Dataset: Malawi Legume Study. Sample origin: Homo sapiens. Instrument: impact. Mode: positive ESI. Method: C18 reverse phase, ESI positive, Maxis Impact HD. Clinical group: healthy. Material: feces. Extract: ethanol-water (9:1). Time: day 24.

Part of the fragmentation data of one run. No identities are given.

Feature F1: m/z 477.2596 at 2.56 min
ions:
  151.0756: 57
  167.0746: 129
  175.0757: 75
  175.1949: 29
  179.0744: 50
  189.0938: 41
  193.0843: 73
  194.1301: 27
  205.0853: 40
  209.0479: 31
  217.0898: 68
  270.9782: 28
  276.1591: 54
  279.1712: 55
  288.1648: 51
  293.0030: 34
  295.1980: 32
  305.1920: 36
  327.1842: 29
  329.1327: 38
  330.9507: 27
  337.2098: 33
  371.3731: 31
  407.0813: 30
  440.3508: 30
  442.2223: 56
  460.2600: 40
  477.2611: 1000

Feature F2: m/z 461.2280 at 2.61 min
ions:
  115.0947: 98
  137.0598: 76
  160.1335: 85
  181.0618: 102
  187.0153: 71
  218.0856: 73
  225.0847: 85
  250.9398: 81
  256.0513: 76
  262.0158: 88
  279.9250: 95
  285.1213: 110
  286.1141: 105
  294.2342: 110
  299.1233: 83
  307.0974: 78
  309.1074: 88
  353.0873: 134
  370.1654: 76
  397.1288: 76
  398.1937: 251
  399.2108: 98
  415.2170: 117
  426.1922: 85
  443.1958: 127
  443.3029: 95
  459.2065: 188
  461.2320: 1000

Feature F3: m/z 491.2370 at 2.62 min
ions:
  86.0974: 92
  105.0277: 95
  123.0591: 125
  133.0283: 98
  159.0778: 121
  168.0776: 151
  177.0504: 105
  210.0511: 111
  214.1937: 105
  215.1365: 174
  265.0634: 111
  294.1352: 105
  306.1476: 108
  349.6725: 98
  370.0784: 108
  374.1372: 108
  384.1526: 105
  401.1228: 118
  428.2140: 180
  445.2374: 180
  457.1299: 95
  466.2809: 138
  473.2260: 161
  474.2264: 151
  488.5436: 121
  489.1804: 207
  489.2183: 226
  491.2397: 1000

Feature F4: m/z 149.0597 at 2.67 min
ions:
  91.0554: 266
  92.0556: 52
  95.0484: 29
  104.9918: 26
  105.0338: 169
  108.0678: 50
  118.0670: 38
  126.0639: 46
  130.0848: 36
  133.1023: 38
  149.0612: 1000

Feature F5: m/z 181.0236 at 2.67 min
ions:
  99.0777: 43
  99.9912: 104
  123.0569: 66
  136.0746: 71
  137.0658: 55
  141.9578: 50
  151.0074: 47
  154.1133: 43
  155.0365: 78
  157.9735: 59
  159.9647: 45
  160.9156: 43
  164.0699: 123
  169.0350: 83
  174.0062: 47
  181.0222: 1000

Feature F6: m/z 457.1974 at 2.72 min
ions:
  86.0994: 104
  116.0720: 198
  129.1023: 104
  141.0675: 230
  180.9805: 107
  200.1092: 104
  211.1210: 107
  214.0375: 104
  215.0567: 149
  218.0780: 136
  246.0773: 127
  253.0122: 123
  254.1019: 114
  256.0580: 188
  261.1626: 114
  268.9875: 143
  281.0907: 101
  288.1220: 127
  297.1082: 123
  305.1420: 127
  312.0604: 101
  323.0918: 136
  343.9923: 104
  418.9369: 130
  422.1644: 211
  439.1956: 227
  454.1617: 120
  457.2006: 1000

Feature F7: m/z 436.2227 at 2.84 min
ions:
  117.0352: 117
  129.1083: 123
  175.0940: 104
  235.0016: 117
  244.1161: 104
  251.1779: 123
  253.9793: 136
  265.1039: 88
  266.0854: 107
  268.0523: 98
  272.2280: 98
  289.0224: 161
  291.0635: 297
  293.0861: 123
  299.0182: 101
  306.0649: 88
  320.1280: 98
  347.1378: 177
  348.1234: 417
  349.1239: 88
  378.0638: 98
  379.1544: 145
  389.0757: 88
  394.1499: 139
  396.2009: 107
  419.1956: 173
  420.1943: 91
  436.2268: 1000

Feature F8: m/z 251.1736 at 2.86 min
ions:
  79.0544: 70
  118.0400: 64
  119.0681: 93
  130.0700: 87
  138.0528: 61
  139.0224: 75
  167.1137: 64
  188.0346: 61
  205.1258: 96
  211.0880: 55
  219.0559: 52
  224.0574: 122
  238.0396: 61
  238.2786: 46
  251.1733: 1000

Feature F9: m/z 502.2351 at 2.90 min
ions:
  125.0284: 95
  171.1070: 108
  190.1700: 83
  196.0593: 98
  226.1640: 98
  229.1538: 1000
  274.0973: 159
  292.1558: 133
  298.1913: 95
  317.1744: 111
  371.1460: 124
  376.7855: 111
  384.0352: 108
  387.2055: 114
  390.7015: 95
  405.0915: 86
  432.1950: 102
  435.0052: 86
  464.8837: 95
  481.1049: 102
  484.2227: 175
  485.2167: 409
  485.3024: 89
  494.6850: 86
  499.2207: 152
  500.2401: 111
  500.2930: 136
  502.2286: 352

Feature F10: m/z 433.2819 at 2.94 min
ions:
  163.0772: 50
  168.1086: 50
  174.0589: 52
  179.0386: 56
  181.1026: 54
  226.0996: 58
  232.7755: 52
  233.8678: 52
  250.1566: 52
  256.0737: 52
  274.1460: 79
  285.0371: 62
  307.1555: 58
  307.1904: 60
  308.1966: 131
  309.2076: 58
  329.7084: 54
  335.7928: 56
  337.0530: 56
  348.1096: 52
  369.2277: 54
  381.0178: 62
  382.0041: 67
  382.0425: 62
  391.1055: 67
  415.7280: 52
  431.2677: 88
  433.2831: 1000

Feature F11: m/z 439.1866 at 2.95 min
ions:
  127.1181: 60
  137.0619: 302
  152.0488: 72
  174.1301: 63
  189.0661: 87
  201.0541: 374
  202.0594: 78
  203.0697: 60
  217.0497: 70
  237.0875: 81
  242.1188: 65
  249.0552: 69
  256.0565: 127
  287.1098: 81
  288.1174: 72
  291.0661: 150
  296.1036: 125
  323.0947: 226
  325.0986: 98
  337.0998: 83
  382.1407: 63
  397.0432: 65
  421.2643: 67
  422.1573: 334
  423.1584: 145
  424.1823: 148
  428.0283: 72
  439.1845: 1000

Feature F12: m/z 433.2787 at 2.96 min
ions:
  105.0232: 49
  113.0624: 63
  122.0456: 75
  123.0403: 70
  129.1029: 114
  141.1086: 53
  167.0224: 46
  168.1071: 91
  177.0996: 68
  187.1088: 53
  188.1064: 49
  192.0731: 54
  195.1119: 46
  204.1310: 49
  212.1332: 47
  215.0635: 63
  232.9236: 46
  242.8274: 51
  248.1782: 47
  249.1669: 60
  290.1842: 75
  308.1996: 103
  359.1322: 61
  375.1611: 61
  423.2435: 58
  431.2264: 58
  431.2705: 79
  433.2811: 1000
